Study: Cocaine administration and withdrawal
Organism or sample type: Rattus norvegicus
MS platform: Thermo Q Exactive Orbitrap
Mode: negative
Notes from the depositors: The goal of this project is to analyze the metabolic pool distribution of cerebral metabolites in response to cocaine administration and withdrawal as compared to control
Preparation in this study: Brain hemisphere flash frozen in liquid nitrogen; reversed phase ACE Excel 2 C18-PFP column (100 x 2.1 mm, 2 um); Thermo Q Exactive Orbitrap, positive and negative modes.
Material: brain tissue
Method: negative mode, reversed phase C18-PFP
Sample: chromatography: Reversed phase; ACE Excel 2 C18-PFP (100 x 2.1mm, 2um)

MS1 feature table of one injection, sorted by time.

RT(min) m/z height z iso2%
2.97 767.0 1.1e4 - -
2.97 604.0 9.7e3 - -
2.97 559.4 8.7e3 - -
2.97 777.1 7.9e3 1 -
2.97 603.0 7.5e3 - -
2.98 991.2 2.7e4 - -
2.98 764.9 1.3e4 1 -
2.98 667.0 7.2e3 1 -
2.98 908.2 6.4e3 - -
2.98 882.3 5.8e3 1 -
2.99 769.8 6.1e3 - -
3.00 700.7 1.0e4 - -
3.00 642.4 8.8e3 - -
3.00 801.2 8.3e3 - -
3.00 738.0 2.0e4 1 -
3.00 705.0 1.4e4 - -
3.00 759.3 1.0e4 - -
3.00 758.1 9.9e3 - -
3.00 760.3 9.3e3 1 -
3.00 794.9 8.4e3 - -
3.00 796.4 7.6e3 - -
3.01 375.2 5.4e4 1 -
3.01 773.1 4.2e4 1 -
3.01 750.4 3.3e4 - -
3.01 287.1 2.2e4 - -
3.01 770.4 2.1e4 1 -
3.01 241.2 1.5e4 - -
3.01 271.1 1.2e4 - -
3.01 574.1 9.0e3 1 -
3.01 242.1 7.8e3 - -
3.02 397.2 2.5e4 1 29
3.02 528.2 2.0e4 1 -
3.02 377.2 1.9e4 1 -
3.02 775.3 1.8e4 1 -
3.02 904.0 9.1e3 - -
3.02 870.6 7.4e3 1 -
3.02 848.6 6.9e3 - -
3.02 411.1 6.1e3 - -
3.03 350.2 1.4e4 1 -
3.03 472.2 1.1e4 1 -
3.03 726.1 9.9e3 1 -
3.03 795.3 9.4e3 - -
3.04 465.2 2.2e4 1 -
3.04 253.1 1.3e4 - -
3.04 338.3 9.2e3 - -
3.04 921.1 9.0e3 - -
3.04 248.2 7.9e3 - -
3.04 609.4 7.6e3 1 -
3.04 827.0 6.8e3 - -
3.04 836.8 6.1e3 - -
3.04 437.2 5.8e3 - -
3.04 972.8 6.0e3 - -
3.05 713.4 6.2e3 1 -
3.06 507.3 6.9e3 - -
3.07 880.1 2.8e4 1 -
3.07 373.0 2.8e4 1 -
3.07 241.2 1.3e4 - -
3.07 767.9 1.3e4 1 -
3.07 314.3 6.8e3 - -
3.07 242.1 6.1e3 - -
3.08 283.1 3.0e4 1 18
3.08 471.3 1.0e4 - -
3.08 395.2 6.2e3 - -
3.08 970.3 5.0e4 1 -
3.08 442.3 1.2e4 - -
3.09 224.1 9.6e3 - -
3.09 988.8 6.7e3 1 -
3.10 739.2 6.7e3 - -
3.11 472.2 1.3e4 - -
3.12 962.0 6.6e3 1 -
3.12 803.6 1.4e4 1 -
3.12 802.9 1.1e4 1 -
3.13 228.1 3.6e4 - -
3.13 847.1 7.3e3 1 -
3.13 896.4 6.2e3 1 -
3.14 619.4 3.6e4 1 14
3.14 750.0 1.9e4 1 -
3.14 627.8 1.3e4 1 -
3.14 225.1 1.2e4 - -
3.14 229.2 1.2e4 - -
3.14 771.9 1.1e4 - -
3.14 468.6 9.6e3 - -
3.14 361.2 8.8e3 - -
3.14 322.1 8.2e3 - -
3.14 470.5 7.9e3 - -
3.14 312.2 7.5e3 - -
3.14 777.8 6.0e3 1 -
3.14 998.7 3.5e4 1 -
3.14 756.0 3.3e4 1 22
3.14 996.7 3.1e4 1 -
3.14 511.1 3.1e4 1 -
3.14 507.0 2.8e4 - -
3.14 773.8 1.7e4 - -
3.14 959.6 9.7e3 1 -
3.14 443.2 7.9e3 - -
3.14 633.4 7.8e3 1 28
3.14 810.0 7.1e3 - -
3.14 301.4 7.0e3 - -
3.14 342.2 6.7e3 - -
3.14 369.1 6.5e3 - -
3.14 506.3 5.8e3 - -
3.14 165.1 5.8e3 - -
3.15 793.9 1.8e4 1 -
3.15 526.9 1.8e4 - -
3.15 791.8 1.2e4 1 -
3.15 846.2 1.1e4 - -
3.15 795.9 1.1e4 - -
3.15 775.7 1.0e4 1 -
3.15 525.0 8.6e3 - -
3.16 326.0 1.0e4 - -
3.16 328.0 9.1e3 1 -
3.16 994.9 8.9e3 - -
3.16 858.9 7.2e3 - -
3.16 526.2 6.3e3 - -
3.18 354.2 9.2e3 - -
3.18 647.4 6.1e3 - -
3.19 431.3 8.3e3 - -
3.20 223.1 6.8e3 - -
3.21 890.9 5.9e3 1 -
3.21 974.7 7.8e3 1 -
3.22 826.8 1.1e4 1 26
3.22 968.5 7.0e3 1 -
3.23 946.5 2.5e4 1 28
3.23 158.1 8.9e3 - -
3.23 988.1 7.9e3 1 -
3.23 756.5 7.6e3 1 -
3.23 973.3 5.8e3 1 -
3.24 285.2 9.9e3 - -
3.24 867.1 9.8e3 1 -
3.24 488.2 7.0e3 - -
3.25 823.4 5.9e3 - -
3.26 319.9 8.3e3 - -
3.26 391.3 7.1e3 - -
3.27 844.6 7.3e3 - -
3.27 302.2 6.8e3 - -
3.27 822.7 6.6e3 - -
3.27 403.1 6.5e3 - -
3.28 337.2 4.8e4 1 7
3.28 801.0 2.5e4 1 10
3.28 174.0 8.2e3 - -
3.29 933.0 6.9e3 - -
3.30 958.5 8.1e3 - -
3.30 341.2 6.0e3 - -
3.31 197.0 1.0e4 - -
3.31 322.2 7.2e3 - -
3.31 873.5 7.0e3 - -
3.31 216.1 5.7e3 - -
3.32 943.2 8.6e3 1 -
3.33 787.3 9.3e3 1 -
3.34 476.2 8.2e3 1 -
3.34 243.1 7.4e3 - -
3.34 975.2 6.8e3 - -
3.34 861.9 9.5e3 - -
3.34 218.1 8.2e3 - -
3.34 943.9 6.1e3 - -
3.35 815.6 9.7e3 1 -
3.36 578.3 8.5e3 - -
3.36 405.3 7.7e3 1 -
3.36 314.2 6.5e3 - -
3.36 987.3 6.4e3 - -
3.37 304.2 1.6e4 1 -
3.37 867.5 1.6e4 - -
3.37 868.6 1.5e4 1 -
3.37 995.3 9.7e3 - -
3.37 326.2 7.3e3 1 -
3.37 900.3 6.7e3 - -
3.37 363.1 5.8e3 1 -
3.37 350.3 2.0e4 1 -
3.37 881.5 8.2e3 - -
3.37 359.2 6.0e3 - -
3.37 597.8 5.8e3 - -
3.38 796.7 1.3e4 1 -
3.38 213.1 9.0e3 - -
3.38 850.4 6.7e3 - -
3.39 431.3 1.6e4 1 15
3.39 899.5 8.2e3 - -
3.39 460.3 6.8e3 1 -
3.40 190.0 3.2e4 1 -
3.40 930.8 9.9e3 - -
3.40 292.2 7.5e3 - -
3.41 931.8 1.1e4 1 -
3.41 322.2 6.5e3 - -
3.41 815.3 7.8e3 - -
3.41 488.3 7.8e3 - -
3.41 954.8 7.6e3 1 -
3.41 978.3 7.4e3 - -
3.41 977.4 7.1e3 - -
3.41 605.1 5.8e3 1 -
3.42 957.3 8.8e3 1 -
3.42 968.5 6.9e3 - -
3.42 989.1 5.8e3 - -
3.43 787.7 2.0e4 1 21
3.43 946.2 1.9e4 - -
3.43 753.5 1.0e4 - -
3.43 283.3 7.1e3 - -
3.44 281.2 1.8e4 1 -
3.44 818.6 1.3e4 - -
3.44 619.2 8.6e3 1 -
3.44 799.5 5.8e3 1 -
3.45 774.2 2.5e4 1 5
